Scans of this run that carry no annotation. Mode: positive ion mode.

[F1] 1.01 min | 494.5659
243.2917:5 270.3062:5 494.5651:100

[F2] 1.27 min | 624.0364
204.9789:6 287.9472:3 289.9421:4 311.9435:7 331.9572:6 351.9554:5 393.9699:6 413.9714:4 455.9956:4 475.9860:8 477.9908:6 540.0048:18 622.0279:100 624.0346:7

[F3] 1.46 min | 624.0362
266.9352:4 287.9452:6 331.9538:3 351.9577:4 371.9710:3 393.9692:7 413.9745:3 415.9793:7 455.9870:3 475.9938:6 477.9902:8 540.0083:14 558.0192:5 622.0280:100

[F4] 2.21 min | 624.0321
245.9372:7 254.9332:6 311.9517:8 331.9530:7 351.9637:8 395.9741:5 415.9738:6 475.9865:11 477.9939:10 493.9989:5 540.0081:22 558.0104:6 622.0279:100 624.0314:6

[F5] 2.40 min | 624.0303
289.9423:3 329.9552:4 331.9527:6 351.9579:4 393.9690:7 411.9755:3 413.9668:5 457.9818:7 475.9900:3 477.9899:9 540.0072:12 541.0206:4 558.0144:9 622.0289:100

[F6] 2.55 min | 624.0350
186.9596:5 287.9476:4 289.9416:9 331.9496:3 354.9532:4 393.9698:15 413.9749:4 475.9932:8 477.9916:8 478.9886:4 540.0036:15 558.0157:4 622.0283:100 624.0299:6

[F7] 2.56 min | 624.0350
125.9922:4 270.9153:5 274.9304:4 287.9483:5 289.9432:7 331.9532:5 393.9650:5 413.9743:5 455.9827:7 475.9983:5 477.9878:7 478.9868:4 540.0056:11 622.0274:100

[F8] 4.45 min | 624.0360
186.9648:3 247.9336:3 269.9369:4 289.9433:6 373.9621:4 393.9697:7 413.9714:3 455.9854:4 475.9932:4 477.9922:3 540.0049:13 558.0118:5 559.0209:4 622.0298:100

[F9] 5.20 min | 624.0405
337.0985:4 347.8375:5 475.9926:4 477.9869:5 478.9607:3 540.0052:11 622.0270:100 624.0378:4

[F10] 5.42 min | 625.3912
199.0952:6 212.9146:4 393.9625:10 413.9815:4 455.9922:4 559.0151:6 605.4118:4 622.0279:39 623.0344:6 625.3906:100

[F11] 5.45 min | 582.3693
337.1108:20 582.3674:100

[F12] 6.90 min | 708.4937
396.2822:14 708.4929:100

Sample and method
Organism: Cyanobacteria
MS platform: maXis
Data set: Cyanobacteria Plate 32 33 34
